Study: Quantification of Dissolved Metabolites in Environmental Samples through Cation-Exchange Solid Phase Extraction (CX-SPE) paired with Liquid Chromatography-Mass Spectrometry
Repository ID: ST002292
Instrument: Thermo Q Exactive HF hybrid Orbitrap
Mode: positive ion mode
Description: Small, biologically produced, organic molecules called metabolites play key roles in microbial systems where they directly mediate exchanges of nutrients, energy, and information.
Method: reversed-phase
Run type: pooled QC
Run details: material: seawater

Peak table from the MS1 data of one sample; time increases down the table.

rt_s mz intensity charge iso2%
632 362.290 6.4e4 - -
632 600.469 9.7e4 1 -
632 233.136 6.5e4 - -
633 512.416 4.2e5 1 -
633 438.083 4.9e4 - -
633 556.443 2.3e5 1 -
633 451.363 4.8e4 - -
633 253.216 4.7e4 - -
633 327.078 3.7e5 1 -
633 372.136 1.2e5 1 -
633 299.258 5.9e4 - -
633 473.345 5.1e4 - -
634 429.319 9.3e4 - -
634 424.364 4.1e5 1 -
634 437.215 1.5e5 1 -
634 407.337 5.3e4 - -
634 408.054 8.5e4 - -
634 460.291 5.7e4 - -
634 247.607 5.4e4 - -
634 356.222 4.6e4 - -
634 286.238 4.6e4 - -
635 380.337 3.2e5 1 -
635 336.311 1.5e5 1 -
635 363.311 8.0e4 - -
635 341.267 5.6e4 - -
635 95.050 2.5e5 - -
635 209.077 1.2e5 - -
635 311.164 1.0e5 - -
635 281.248 7.8e4 - -
635 385.293 5.2e4 - -
635 269.211 5.1e4 - -
635 332.965 4.7e4 - -
636 269.190 1.2e5 - -
636 293.211 1.3e5 1 -
636 564.239 4.9e4 - -
636 299.306 4.7e4 - -
637 288.232 1.6e5 1 -
637 453.257 8.2e4 - -
637 269.248 6.7e4 - -
637 111.021 3.1e5 - -
638 233.194 3.8e5 1 -
639 388.212 3.9e5 - -
639 129.041 4.5e4 - -
639 343.154 3.6e5 1 -
639 486.192 5.9e4 - -
640 95.050 2.3e5 - -
640 324.217 1.3e5 - -
640 105.034 9.7e4 - -
640 188.564 3.6e5 - -
640 389.215 1.1e5 - -
640 222.549 4.6e4 - -
640 360.181 3.0e5 1 -
640 480.336 8.7e4 2 -
640 524.362 4.9e4 2 -
641 600.469 7.5e4 - -
641 402.250 7.4e4 - -
641 502.348 7.3e4 - -
641 556.443 8.7e4 1 -
641 232.081 6.4e4 - -
641 277.180 1.2e5 1 -
641 512.416 1.1e5 - -
641 199.094 4.7e4 - -
642 219.607 1.0e5 - -
642 458.322 8.9e4 2 -
642 436.309 5.6e4 - -
642 468.390 1.4e5 1 -
642 220.597 4.8e4 - -
643 301.141 1.4e5 - -
643 222.547 5.8e4 - -
643 271.206 1.8e5 1 -
643 285.112 9.3e4 - -
643 205.086 6.6e4 - -
643 228.232 1.2e5 - -
643 94.547 8.7e4 - -
644 111.021 3.5e5 - -
644 424.364 1.6e5 1 -
644 209.077 1.1e5 - -
644 312.269 5.1e4 - -
644 678.479 6.2e4 - -
644 766.532 4.5e4 - -
644 336.311 1.7e5 - -
644 380.337 1.6e5 1 -
644 319.285 1.1e5 - -
644 363.311 7.1e4 - -
644 722.505 5.1e4 - -
645 407.050 3.1e5 1 -
645 634.453 7.3e4 - -
645 341.267 7.2e4 - -
645 406.057 1.8e5 - -
645 404.135 5.3e4 - -
646 141.014 9.3e4 - -
646 275.258 1.2e5 - -
646 347.212 3.8e5 1 -
646 590.427 7.5e4 - -
646 475.298 7.0e4 - -
646 211.581 6.9e4 - -
646 102.027 6.5e4 - -
647 546.401 1.0e5 - -
647 312.943 5.4e4 - -
647 276.913 1.5e5 - -
647 502.374 1.0e5 1 -
648 414.322 1.5e5 - -
648 458.348 9.4e4 - -
648 331.226 5.4e4 - -
648 188.564 3.1e5 - -
648 420.290 1.1e5 1 -
648 375.251 7.1e4 - -
649 124.041 9.9e4 - -
649 281.168 7.5e4 - -
649 398.327 5.1e4 - -
649 208.117 7.6e4 - -
649 228.631 5.4e4 - -
649 121.065 5.0e4 - -
650 370.296 1.8e5 1 -
650 238.199 6.0e4 - -
650 165.091 5.1e4 - -
650 340.285 4.8e4 - -
650 333.106 1.1e5 - -
650 332.295 1.1e5 - -
650 101.980 6.1e4 - -
650 305.248 5.4e4 - -
651 360.275 3.3e5 1 -
651 388.306 7.7e4 - -
651 365.230 6.9e4 - -
651 232.128 5.7e4 - -
651 326.269 6.9e4 - -
651 234.546 6.9e4 - -
651 298.082 5.5e4 - -
651 297.083 2.4e5 - -
651 223.064 2.1e5 - -
651 406.139 1.7e5 1 19
651 434.170 1.6e5 1 -
651 371.102 1.3e5 - -
651 190.072 1.1e5 - -
652 411.094 2.5e5 1 16
652 199.169 5.4e4 - -
652 328.170 4.5e4 - -
652 548.244 6.1e4 - -
652 614.485 5.5e4 - -
653 267.175 2.0e5 1 -
653 95.050 2.4e5 - -
653 102.092 1.7e5 - -
653 188.564 3.1e5 - -
653 254.248 5.6e4 - -
654 570.458 1.7e5 1 -
654 109.522 1.1e5 - -
654 393.305 5.4e4 - -
654 526.432 3.8e5 1 -
655 232.170 7.1e4 - -
655 465.379 5.7e4 - -
655 330.337 6.2e4 - -
656 487.361 8.0e4 - -
656 531.387 4.8e4 - -
656 188.563 3.4e5 - -
656 205.086 2.6e5 1 -
656 190.050 2.2e5 1 -
656 332.965 2.2e5 1 20
656 412.248 1.4e5 1 -
656 343.097 1.3e5 - -
656 421.353 9.7e4 1 -
656 351.100 8.2e4 - -
656 217.075 7.6e4 - -
656 330.170 7.0e4 - -
656 397.096 5.6e4 - -
656 250.072 4.9e4 - -
657 443.335 1.2e5 1 -
657 299.128 5.3e4 - -
657 95.050 2.1e5 - -
657 222.549 5.9e4 - -
657 121.029 5.3e4 - -
657 265.253 8.4e4 - -
658 283.263 3.8e5 1 -
658 231.654 7.6e4 - -
658 297.243 2.5e5 1 -
658 399.308 8.7e4 - -
658 271.206 6.9e4 - -
658 422.384 6.8e4 - -
658 195.123 4.7e4 - -
659 188.564 3.2e5 - -
659 377.326 1.4e5 - -
659 355.282 1.1e5 - -
659 303.232 9.4e4 - -
659 333.300 7.8e4 - -
659 151.097 5.7e4 - -
659 228.105 5.0e4 - -
659 350.327 3.2e5 1 -
659 269.190 1.3e5 - -
659 378.358 6.7e4 - -
660 329.211 1.0e5 - -
660 184.037 6.7e4 - -
660 458.275 5.2e4 - -
661 317.212 8.8e4 - -
662 388.270 2.2e5 1 -
662 279.232 1.8e5 - -
662 393.225 7.5e4 - -
662 311.256 5.8e4 - -
662 223.636 5.8e4 - -
662 416.301 4.7e4 - -
662 210.104 7.0e4 - -
662 301.216 5.8e4 - -
